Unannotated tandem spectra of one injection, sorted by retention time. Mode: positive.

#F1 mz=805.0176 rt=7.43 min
```
> 546.3477, 100
> 104.1053, 43
> 547.3479, 42
> 487.2649, 15
> 548.3545, 10
> 524.3611, 9
> 546.2574, 8
> 105.1072, 6
> 290.2913, 6
> 299.1994, 6
> 734.3512, 5
> 184.0834, 5
> 468.3339, 5
```

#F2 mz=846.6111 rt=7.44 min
```
> 546.3459, 100
> 547.3492, 32
> 487.2754, 26
> 104.1070, 25
> 488.2879, 5
> 548.3565, 5
> 489.2773, 2
```

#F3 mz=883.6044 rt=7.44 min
```
> 546.3450, 100
> 104.1069, 36
> 487.2714, 29
> 547.3500, 17
> 488.2740, 8
> 548.3522, 8
> 489.2748, 4
> 184.0661, 3
> 185.0712, 2
> 546.2329, 2
```

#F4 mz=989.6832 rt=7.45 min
```
> 524.3657, 100
> 525.3704, 26
> 184.0697, 17
> 546.3509, 14
> 104.1062, 12
> 524.2640, 7
> 547.3591, 5
> 826.3917, 5
> 189.1544, 3
> 526.3830, 3
> 689.3604, 3
```

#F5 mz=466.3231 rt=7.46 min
```
> 294.3105, 100
> 295.3235, 22
> 312.3211, 19
> 155.0090, 10
> 98.9838, 8
> 392.2906, 7
> 213.1661, 5
> 142.0288, 5
> 281.1001, 5
> 93.0644, 5
> 98.1029, 4
> 185.0658, 4
> 222.1513, 4
> 110.0763, 4
> 136.0110, 4
```

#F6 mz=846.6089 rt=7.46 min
```
> 546.3480, 100
> 104.1055, 27
> 547.3502, 25
> 487.2695, 20
> 488.2680, 4
> 86.0967, 4
> 548.3507, 4
> 184.0695, 2
> 524.3511, 2
```

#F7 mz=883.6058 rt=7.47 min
```
> 546.3440, 100
> 104.1077, 33
> 547.3398, 29
> 487.2762, 24
> 488.2725, 14
> 546.2583, 7
> 105.1070, 6
> 524.3712, 6
> 544.3308, 6
> 227.1375, 6
```

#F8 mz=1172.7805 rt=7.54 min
```
> 550.3822, 100
> 551.3849, 34
> 546.3472, 18
> 552.3994, 11
> 547.3478, 10
> 572.3443, 9
> 548.2942, 7
> 551.3137, 6
> 550.3156, 6
> 104.1074, 6
> 550.2460, 6
> 105.1081, 5
> 548.1959, 5
```

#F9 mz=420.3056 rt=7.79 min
```
> 136.0750, 100
> 165.0525, 42
> 123.0431, 21
> 182.0804, 18
> 119.0482, 16
> 137.0796, 10
> 147.0424, 9
> 166.0571, 7
> 148.0430, 3
> 120.0503, 3
> 138.0851, 2
> 124.0451, 2
```

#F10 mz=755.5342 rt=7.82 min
```
> 401.2617, 100
> 377.2639, 26
> 402.2646, 24
> 378.2647, 10
> 403.2721, 6
> 401.1858, 3
> 379.2669, 2
```

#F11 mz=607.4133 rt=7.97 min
```
> 165.0898, 100
> 431.3882, 18
> 166.0921, 12
> 509.2732, 12
> 323.1903, 10
> 123.0533, 9
> 546.3411, 8
> 279.2248, 7
> 333.1476, 7
> 184.0703, 7
> 432.3869, 7
> 510.2776, 7
> 604.3416, 6
> 97.1011, 6
> 605.4255, 5
> 95.0856, 4
> 107.0825, 4
> 145.0628, 3
> 456.2406, 3
> 604.4168, 3
> 84.0450, 3
> 104.1069, 3
> 332.1515, 3
> 335.1784, 3
> 120.0806, 3
> 151.0721, 3
> 165.0549, 3
> 167.0704, 3
> 137.0980, 3
> 395.3686, 3
> 603.4042, 3
> 189.1145, 3
> 84.0815, 2
> 321.2431, 2
> 368.2410, 2
> 329.1766, 2
```

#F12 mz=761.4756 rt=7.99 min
```
> 761.4802, 100
> 434.2686, 31
> 184.0699, 18
> 347.2556, 17
> 664.4404, 9
> 377.2553, 8
> 717.4546, 8
> 404.2787, 7
> 403.2812, 6
> 435.2507, 5
> 378.2457, 4
> 430.3069, 4
> 618.4166, 4
> 177.0759, 4
> 399.2068, 4
> 379.2631, 3
> 139.1124, 3
```

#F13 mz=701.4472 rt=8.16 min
```
> 373.2097, 100
> 363.2927, 16
> 374.2076, 16
> 423.2410, 10
> 497.3679, 9
> 184.0767, 8
> 375.2095, 7
> 354.2681, 7
> 213.1267, 6
> 376.2636, 6
> 511.2551, 6
> 392.1626, 6
> 369.2836, 6
> 178.1704, 5
> 643.3488, 5
> 137.1290, 5
> 403.2558, 5
```

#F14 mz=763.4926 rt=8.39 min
```
> 763.4894, 100
> 184.0714, 24
> 126.0255, 7
> 404.2392, 7
> 452.2760, 6
> 405.2879, 6
> 341.2984, 6
> 409.2566, 6
> 719.4603, 6
> 759.4971, 5
> 348.9698, 5
> 378.2805, 5
> 760.3130, 5
> 745.4869, 5
> 407.2618, 5
```

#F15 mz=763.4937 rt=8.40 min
```
> 763.5002, 100
> 184.0692, 18
> 436.2749, 12
> 341.3083, 11
> 761.6078, 11
> 89.0611, 9
> 667.4476, 7
> 311.2337, 7
> 458.2538, 7
> 253.1635, 6
> 260.1805, 6
> 136.0693, 6
> 111.1194, 6
> 137.1287, 6
> 213.1156, 5
> 501.3641, 5
> 351.2773, 5
```

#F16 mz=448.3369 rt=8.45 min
```
> 136.0752, 100
> 165.0504, 51
> 182.0827, 43
> 137.0763, 27
> 119.0462, 19
> 123.0441, 16
> 147.0429, 11
> 91.0579, 7
> 92.0341, 7
> 109.1007, 7
> 149.1248, 7
> 124.0430, 7
> 111.1046, 6
> 144.0968, 6
> 161.1279, 6
> 133.0978, 6
> 95.0826, 6
> 231.2128, 6
> 86.0964, 6
> 107.0874, 5
```

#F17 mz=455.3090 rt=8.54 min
```
> 112.9999, 100
> 169.0251, 32
> 341.3038, 12
> 109.1010, 11
> 342.3035, 10
> 134.1026, 6
> 170.0345, 6
> 131.0092, 6
> 149.1328, 6
> 81.0739, 6
> 253.1134, 6
> 97.1035, 5
> 264.2683, 5
```

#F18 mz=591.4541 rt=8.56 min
```
> 591.4584, 100
> 321.2353, 34
> 293.2048, 22
> 109.1068, 7
> 81.0717, 6
> 323.2392, 5
> 138.0909, 5
> 250.1737, 4
> 265.1063, 4
> 479.3626, 4
> 271.9804, 4
```

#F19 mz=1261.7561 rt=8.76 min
```
> 366.1360, 100
> 204.0857, 17
> 367.1422, 15
> 186.0711, 5
> 368.1423, 3
> 572.5242, 2
```

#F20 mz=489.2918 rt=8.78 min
```
> 148.9977, 100
> 489.2903, 56
> 341.3000, 53
> 223.0297, 52
> 342.3042, 13
> 381.3019, 10
> 443.2338, 10
> 471.2685, 9
> 224.0361, 8
> 95.0866, 8
> 205.0210, 8
> 342.2631, 7
> 341.1858, 7
> 133.0941, 6
> 149.0929, 6
> 343.3154, 6
> 247.2359, 6
> 341.2502, 6
> 251.0489, 6
> 185.1357, 5
```

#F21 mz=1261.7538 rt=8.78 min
```
> 366.1363, 100
> 367.1407, 18
> 204.0858, 14
> 186.0745, 5
> 368.1432, 3
> 572.5195, 2
```

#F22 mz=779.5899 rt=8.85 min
```
> 341.2979, 100
> 184.0771, 15
> 342.3016, 14
> 341.2425, 12
> 762.5739, 10
> 761.5847, 9
> 187.0752, 8
> 421.2841, 8
> 233.1379, 7
> 497.2804, 7
> 439.3111, 7
> 422.2948, 7
> 262.1198, 6
> 245.1865, 6
> 339.2538, 6
> 166.0968, 6
> 556.3108, 6
> 145.0960, 6
> 343.3072, 6
> 281.1321, 6
> 195.0071, 6
> 451.3398, 6
> 467.2927, 6
> 251.1857, 6
> 383.2093, 6
> 416.3771, 6
> 363.2559, 5
```

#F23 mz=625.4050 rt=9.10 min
```
> 622.0253, 100
> 623.0272, 38
> 539.9839, 11
> 393.9584, 8
> 558.0097, 7
> 475.9890, 5
> 455.9799, 5
> 199.1147, 5
> 478.9801, 5
> 333.9455, 4
> 289.9396, 3
> 373.9545, 3
> 394.9703, 3
> 223.0625, 3
> 477.9355, 3
> 355.0412, 3
> 478.0001, 3
> 299.0623, 3
> 622.8094, 3
> 359.0235, 3
> 478.9429, 3
> 351.3101, 3
> 189.0878, 3
> 391.9807, 2
> 289.8986, 2
> 225.9318, 2
> 354.9571, 2
> 103.0029, 2
> 349.9459, 2
> 123.1155, 2
> 155.0108, 2
> 476.9839, 2
> 249.9282, 2
> 229.1953, 2
> 621.8098, 2
> 541.0057, 2
```

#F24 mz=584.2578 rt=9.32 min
```
> 299.1365, 100
> 286.1287, 27
> 300.1397, 21
> 227.1150, 6
> 269.1034, 6
> 287.1323, 5
> 271.1040, 3
> 271.1453, 3
> 584.2631, 2
> 285.1228, 2
> 301.1365, 2
```

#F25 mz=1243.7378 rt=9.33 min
```
> 366.1388, 100
> 204.0850, 21
> 367.1398, 18
> 205.0905, 8
> 536.4948, 7
> 860.6103, 5
> 186.0777, 5
> 393.3448, 5
> 629.1987, 5
> 204.0572, 4
> 384.1353, 4
> 144.0646, 4
> 301.1527, 4
```

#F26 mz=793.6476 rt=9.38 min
```
> 449.3168, 100
> 450.3225, 32
> 367.3160, 27
> 368.3186, 11
> 451.3329, 7
> 480.2789, 4
> 367.2693, 4
> 145.0806, 4
> 449.2216, 4
> 184.0903, 3
> 452.3443, 3
> 259.1711, 3
> 790.8912, 3
> 179.1310, 3
> 146.9747, 3
> 339.2647, 3
```

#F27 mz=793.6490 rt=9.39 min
```
> 449.3208, 100
> 450.3291, 26
> 367.3122, 21
> 368.3181, 8
> 451.3439, 4
> 462.2652, 3
> 450.2483, 3
> 184.0757, 2
> 451.3174, 2
> 151.1493, 2
> 117.0699, 2
```

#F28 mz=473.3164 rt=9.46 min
```
> 305.1250, 100
> 249.0636, 72
> 361.1890, 61
> 250.0711, 18
> 362.1935, 17
> 306.1293, 11
> 147.1160, 6
> 417.2492, 6
> 229.1024, 5
> 96.0823, 5
> 137.1322, 4
> 213.1591, 4
> 154.0818, 4
> 187.1078, 4
> 281.0013, 4
```

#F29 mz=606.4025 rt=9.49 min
```
> 165.0904, 100
> 430.3782, 90
> 164.0808, 30
> 431.3823, 22
> 205.1192, 17
> 166.0962, 13
> 81.0746, 10
> 165.0455, 10
> 361.1892, 7
> 113.0285, 7
> 314.1009, 6
> 133.0752, 6
> 165.1638, 6
> 429.3673, 6
> 431.3024, 5
```

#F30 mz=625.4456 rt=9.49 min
```
> 165.0893, 100
> 622.0306, 64
> 623.0208, 15
> 558.0162, 14
> 199.0186, 13
> 166.0867, 12
> 540.0060, 10
> 141.0152, 9
> 431.3923, 9
> 477.9938, 9
> 137.0930, 7
> 541.0109, 7
> 413.9815, 7
> 167.0959, 6
> 290.9217, 5
> 123.0134, 5
> 158.9928, 4
> 435.9785, 4
> 250.9807, 4
> 353.9474, 4
> 220.1392, 4
> 131.0358, 3
> 282.1454, 3
> 415.9034, 3
> 216.1837, 3
> 495.0098, 3
> 587.4216, 3
> 376.9231, 3
> 239.7912, 3
> 497.3486, 3
> 142.0201, 3
> 106.9931, 3
> 371.9460, 3
```

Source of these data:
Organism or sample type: Mus musculus
MS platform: maXis
Material: ileum
Health: healthy
Extract: methanol-water (7:3)
Treatment: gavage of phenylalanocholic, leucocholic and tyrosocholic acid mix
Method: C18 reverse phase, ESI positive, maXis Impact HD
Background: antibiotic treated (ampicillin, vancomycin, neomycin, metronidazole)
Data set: Antibiotic Mice All Tissue
Keywords: Antibiotics, Bile Acids, Mice tissue
